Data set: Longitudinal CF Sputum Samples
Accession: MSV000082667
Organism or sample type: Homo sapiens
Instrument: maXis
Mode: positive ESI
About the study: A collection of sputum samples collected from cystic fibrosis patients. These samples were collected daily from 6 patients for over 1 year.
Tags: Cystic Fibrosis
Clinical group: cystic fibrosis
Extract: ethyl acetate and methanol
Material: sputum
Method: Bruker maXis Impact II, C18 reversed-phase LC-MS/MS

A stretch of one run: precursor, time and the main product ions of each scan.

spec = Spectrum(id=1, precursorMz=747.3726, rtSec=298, peakList=[(101.0650, 8), (104.0469, 9), (131.0762, 10), (159.0753, 8), (201.0727, 8), (229.0592, 11), (246.0891, 41), (333.1227, 17), (462.1756, 9), (463.1721, 13), (522.2991, 11), (605.5494, 10), (660.3535, 13), (661.3536, 10), (703.3754, 19), (708.0148, 9), (719.7183, 8), (719.8847, 12), (741.7110, 12), (742.0370, 16), (742.3650, 9), (747.3713, 100)])

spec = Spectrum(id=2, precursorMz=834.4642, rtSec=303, peakList=[(234.1282, 11), (258.1023, 12), (262.1165, 11), (286.1728, 21), (322.1401, 25), (390.1736, 23), (450.2377, 61), (451.2373, 21), (519.2172, 21), (520.2241, 18), (563.3271, 41), (564.3320, 11), (662.3937, 21), (664.4132, 11), (666.2870, 20), (677.6895, 14), (703.3996, 12), (775.4764, 27), (776.4734, 14), (779.3738, 15), (825.4515, 12), (834.4646, 100)])

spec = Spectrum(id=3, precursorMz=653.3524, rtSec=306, peakList=[(86.0907, 49), (129.0963, 24), (132.0986, 15), (169.1279, 19), (187.1053, 15), (201.1222, 15), (215.1349, 32), (233.1321, 100), (261.1238, 30), (263.1262, 14), (312.1917, 38), (429.2282, 17), (462.2474, 20), (473.2109, 18), (625.8383, 28), (632.8503, 17), (637.1002, 33), (637.3507, 63), (637.6154, 30), (648.8455, 20), (649.3524, 15), (653.3510, 78)])

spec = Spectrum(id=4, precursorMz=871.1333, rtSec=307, peakList=[(86.0928, 7), (120.0773, 7), (189.0911, 9), (217.1122, 8), (229.1526, 13), (596.3068, 8), (619.7784, 7), (623.8193, 8), (660.9242, 7), (695.6020, 8), (789.4382, 7), (790.6101, 8), (791.0054, 9), (800.2284, 7), (827.0966, 7), (835.2404, 8), (844.4160, 11), (863.7044, 7), (864.4234, 7), (864.5957, 7), (868.6567, 13), (871.1306, 100)])

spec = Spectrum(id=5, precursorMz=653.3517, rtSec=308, peakList=[(86.0904, 25), (129.0963, 21), (136.0723, 22), (169.1337, 35), (173.1263, 26), (187.1036, 18), (197.1264, 21), (201.1166, 18), (202.0777, 15), (215.1307, 26), (233.1290, 100), (261.1222, 34), (312.1917, 19), (344.1768, 18), (511.7795, 18), (573.3271, 16), (597.3405, 14), (625.8393, 22), (637.1055, 14), (637.3484, 31), (649.1044, 13), (653.3519, 38)])

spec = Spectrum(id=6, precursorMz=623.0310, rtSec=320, peakList=[(103.0048, 10), (129.0606, 12), (142.0300, 10), (143.0784, 21), (171.0747, 23), (250.1138, 14), (300.1360, 11), (335.1333, 11), (351.9637, 11), (359.2041, 11), (407.1608, 11), (414.9630, 12), (455.9981, 15), (457.9925, 12), (477.9854, 31), (491.1435, 10), (493.1701, 12), (540.0058, 100), (540.9910, 10), (558.0183, 22), (602.0110, 12), (623.0314, 87)])

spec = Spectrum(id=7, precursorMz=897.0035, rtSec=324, peakList=[(229.1376, 15), (312.1902, 13), (448.2108, 18), (519.2183, 18), (520.2426, 18), (576.3182, 25), (577.3077, 22), (666.2795, 21), (668.2805, 14), (689.3965, 37), (690.4062, 16), (773.2167, 13), (779.3737, 25), (788.4633, 13), (816.9615, 17), (817.4623, 27), (817.9517, 14), (853.0151, 15), (888.5043, 16), (892.4385, 19), (893.4402, 16), (897.0089, 100)])

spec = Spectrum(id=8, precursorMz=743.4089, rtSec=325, peakList=[(86.0905, 13), (169.0930, 19), (182.0790, 16), (229.1523, 12), (284.1511, 16), (355.2249, 10), (385.1719, 9), (403.1860, 31), (404.1907, 9), (603.5272, 12), (605.5488, 12), (672.3759, 11), (691.6520, 14), (704.3864, 14), (719.7252, 10), (725.0527, 10), (728.6619, 12), (732.5090, 10), (739.1501, 19), (740.4237, 11), (740.5392, 10), (743.4075, 100)])

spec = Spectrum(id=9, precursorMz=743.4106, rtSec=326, peakList=[(86.0892, 16), (161.0905, 8), (165.0501, 6), (171.0715, 6), (243.1272, 10), (251.1153, 7), (277.1656, 8), (283.1309, 7), (403.1795, 15), (404.1893, 8), (605.5461, 14), (638.4071, 7), (666.8565, 7), (683.5740, 7), (700.1246, 7), (728.9626, 9), (738.6453, 7), (738.7058, 11), (740.1819, 7), (741.4389, 8), (741.6829, 9), (743.4110, 100)])

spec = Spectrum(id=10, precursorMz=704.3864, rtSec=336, peakList=[(136.0697, 13), (141.0865, 12), (167.0023, 8), (184.0695, 41), (185.0698, 9), (242.1499, 9), (339.2841, 21), (340.2895, 16), (401.2431, 10), (424.2940, 9), (427.5172, 10), (466.7722, 17), (549.3034, 11), (561.5212, 12), (583.6744, 10), (644.0082, 12), (671.3699, 10), (672.3373, 10), (684.6818, 10), (696.5030, 8), (701.4582, 14), (704.3815, 100)])

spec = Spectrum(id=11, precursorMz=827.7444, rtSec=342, peakList=[(136.0706, 37), (207.1129, 11), (253.1163, 100), (254.1152, 14), (412.2482, 17), (481.2710, 13), (520.7375, 12), (612.3829, 11), (645.2822, 11), (667.7704, 20), (671.7792, 14), (684.4090, 14), (716.8090, 15), (717.3215, 15), (742.4842, 10), (752.3521, 11), (752.8315, 15), (753.3281, 11), (778.4861, 15), (798.0528, 12), (798.4207, 13), (808.8901, 15)])

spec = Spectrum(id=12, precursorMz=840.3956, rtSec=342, peakList=[(92.0524, 12), (186.0834, 16), (251.1169, 60), (252.1212, 16), (253.1134, 17), (279.1149, 100), (360.1601, 15), (408.1601, 37), (430.2561, 15), (509.2161, 20), (653.5478, 28), (655.5654, 18), (656.5563, 16), (686.1929, 14), (706.9980, 12), (747.3450, 20), (834.7424, 14), (836.2573, 13), (836.3845, 16), (837.2867, 17), (837.7091, 13), (840.3896, 54)])

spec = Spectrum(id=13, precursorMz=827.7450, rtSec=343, peakList=[(104.0488, 13), (136.0728, 79), (137.0743, 13), (253.1156, 100), (254.1158, 19), (280.1236, 11), (463.2695, 13), (483.2866, 12), (665.3915, 12), (667.2909, 22), (716.8179, 14), (718.3004, 16), (737.3626, 13), (741.4719, 14), (752.3275, 20), (752.8367, 23), (753.3238, 15), (754.3432, 14), (770.3179, 11), (825.3448, 27), (825.8549, 19), (825.9665, 12)])

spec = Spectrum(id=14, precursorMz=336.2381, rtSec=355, peakList=[(106.0439, 6), (112.0696, 6), (122.1001, 6), (129.0983, 100), (130.1005, 14), (168.1085, 7), (186.1219, 30), (187.1284, 8), (197.1612, 15), (198.1219, 8), (210.1241, 10), (211.2055, 8), (225.1467, 6), (232.9282, 9), (238.2741, 6), (238.8518, 6), (255.2022, 7), (268.2575, 7), (281.2009, 13), (299.2055, 9), (324.2616, 7), (328.2420, 18)])

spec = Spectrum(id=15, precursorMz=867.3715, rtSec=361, peakList=[(187.1456, 7), (437.1997, 4), (453.1674, 100), (454.1676, 26), (455.1651, 11), (603.5398, 6), (604.5359, 5), (605.5498, 9)])

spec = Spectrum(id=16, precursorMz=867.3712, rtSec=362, peakList=[(187.1396, 7), (215.1298, 5), (437.1913, 8), (453.1656, 100), (454.1697, 25), (455.1717, 12), (604.5463, 6), (605.5419, 13)])

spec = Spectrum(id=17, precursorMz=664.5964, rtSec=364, peakList=[(101.0676, 7), (110.0771, 6), (135.0712, 5), (152.1023, 5), (159.0844, 5), (209.0876, 5), (252.1262, 7), (252.1769, 7), (311.6945, 7), (332.0310, 6), (332.1731, 6), (343.1938, 5), (349.8718, 6), (376.0623, 6), (400.2516, 6), (437.1248, 6), (437.1921, 100), (438.1912, 20), (450.7764, 5), (481.0763, 6), (590.8185, 5), (641.3736, 5)])

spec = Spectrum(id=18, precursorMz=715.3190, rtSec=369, peakList=[(110.0654, 3), (155.0159, 3), (184.0768, 4), (187.1392, 3), (197.1242, 4), (254.8214, 3), (267.0826, 3), (331.1041, 3), (537.9095, 3), (577.5154, 4), (579.7242, 4), (621.8093, 4), (622.8054, 4), (659.3198, 5), (668.3069, 3), (693.2840, 3), (693.7805, 6), (700.6621, 3), (701.9803, 4), (703.9713, 4), (709.6491, 4), (715.3184, 100)])

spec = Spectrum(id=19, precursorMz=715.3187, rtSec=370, peakList=[(86.0873, 5), (130.0616, 5), (298.2756, 7), (386.1912, 6), (434.2429, 5), (543.8976, 5), (544.2261, 5), (557.7269, 6), (571.5085, 5), (572.2551, 5), (577.5392, 6), (588.9534, 5), (614.6393, 6), (621.6006, 5), (622.2767, 5), (693.2938, 6), (693.7837, 6), (701.1912, 5), (709.3129, 6), (710.7975, 5), (711.0884, 7), (715.3180, 100)])

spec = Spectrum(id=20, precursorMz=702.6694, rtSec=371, peakList=[(168.1020, 8), (184.0684, 40), (244.1024, 10), (255.0947, 8), (258.1358, 6), (273.1054, 21), (337.2728, 24), (339.2873, 100), (340.2896, 32), (364.2599, 32), (386.1953, 13), (420.3231, 7), (462.2907, 10), (515.2365, 7), (559.5202, 7), (560.2615, 6), (561.5207, 13), (589.3223, 7), (659.3049, 6), (660.3204, 16), (675.3052, 7), (694.5364, 7)])

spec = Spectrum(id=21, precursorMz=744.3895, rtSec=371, peakList=[(132.0757, 13), (136.0696, 12), (161.0903, 13), (184.0688, 30), (184.1179, 11), (242.1186, 11), (249.1561, 42), (255.0011, 14), (277.1547, 18), (348.1869, 15), (354.1389, 22), (403.1975, 13), (470.7465, 15), (603.5347, 16), (604.5366, 13), (605.5547, 100), (606.5554, 27), (611.3588, 12), (668.2948, 11), (684.0264, 11), (687.0514, 12), (742.8285, 11)])

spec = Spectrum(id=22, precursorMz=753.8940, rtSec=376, peakList=[(101.0652, 7), (120.0639, 13), (136.0726, 100), (187.1425, 24), (215.1377, 29), (265.1121, 7), (267.1143, 16), (283.1272, 40), (295.1068, 10), (343.1959, 46), (344.1983, 6), (361.2711, 18), (392.2993, 9), (396.1623, 10), (414.1645, 10), (513.2278, 7), (613.5552, 6), (632.0073, 7), (713.3821, 7), (738.9174, 6), (748.8912, 6), (753.8904, 8)])

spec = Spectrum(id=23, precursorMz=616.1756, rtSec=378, peakList=[(129.0974, 2), (139.1098, 2), (173.0310, 2), (179.1419, 2), (202.1031, 2), (227.1690, 2), (257.1704, 2), (295.1733, 2), (300.1650, 1), (316.2337, 2), (355.2200, 2), (364.3661, 2), (411.0824, 2), (415.1248, 2), (444.2163, 2), (498.1482, 1), (555.1751, 3), (557.1598, 25), (558.1636, 12), (559.1603, 3), (614.1741, 7), (616.1754, 100)])

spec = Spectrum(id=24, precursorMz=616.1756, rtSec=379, peakList=[(498.1456, 2), (543.1509, 2), (555.1652, 3), (556.1700, 2), (557.1624, 36), (558.1652, 11), (559.1660, 4), (614.1823, 6), (616.1751, 100)])

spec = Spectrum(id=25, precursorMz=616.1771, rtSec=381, peakList=[(555.1676, 2), (557.1629, 30), (558.1641, 13), (559.1686, 3), (614.1807, 6), (616.1762, 100)])

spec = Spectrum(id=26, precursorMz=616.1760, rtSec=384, peakList=[(498.1498, 2), (555.1655, 3), (557.1629, 38), (558.1652, 13), (559.1646, 3), (614.1803, 6), (616.1756, 100)])

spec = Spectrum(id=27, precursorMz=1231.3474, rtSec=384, peakList=[(339.2881, 4), (502.2802, 5), (512.2018, 3), (587.5549, 4), (605.5479, 3), (615.1684, 12), (616.1823, 13), (877.4445, 3), (885.3146, 3), (1048.6038, 3), (1120.5714, 4), (1138.2078, 4), (1147.4697, 4), (1175.8871, 4), (1209.0415, 5), (1213.1842, 4), (1214.7345, 4), (1217.9976, 4), (1229.1127, 4), (1229.3335, 16), (1229.4343, 4), (1231.3470, 100)])

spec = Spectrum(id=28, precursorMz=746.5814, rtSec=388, peakList=[(109.0941, 5), (111.1110, 4), (184.0703, 100), (185.0744, 12), (241.0071, 4), (308.2889, 4), (341.3053, 6), (422.2496, 4), (561.3560, 5), (603.5319, 13), (604.5383, 5), (605.5502, 41), (606.5525, 21), (607.5518, 9), (656.1613, 5), (672.1418, 4), (689.7682, 4), (704.9527, 4)])

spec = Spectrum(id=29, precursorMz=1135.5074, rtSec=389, peakList=[(104.1171, 4), (155.1136, 3), (366.1327, 3), (520.3438, 5), (522.1833, 4), (529.7665, 5), (542.3098, 4), (566.3408, 5), (594.1574, 3), (616.1819, 20), (617.1844, 3), (660.3538, 4), (728.5424, 4), (949.8336, 5), (969.0676, 3), (1033.4933, 3), (1088.0555, 4), (1131.6213, 5), (1132.6246, 7), (1133.4006, 4), (1133.5479, 6), (1135.5123, 100)])

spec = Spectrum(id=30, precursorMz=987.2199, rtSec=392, peakList=[(284.1280, 11), (341.1467, 9), (358.1707, 100), (359.1677, 11), (367.1681, 7), (429.2822, 9), (471.2577, 12), (476.2702, 8), (503.2488, 7), (582.3246, 8), (653.8748, 9), (674.5541, 7), (676.2367, 9), (704.4429, 8), (759.8918, 7), (788.3346, 7), (812.5480, 7), (902.1990, 7), (911.0236, 7), (979.1964, 7), (984.7679, 9), (985.0872, 7)])
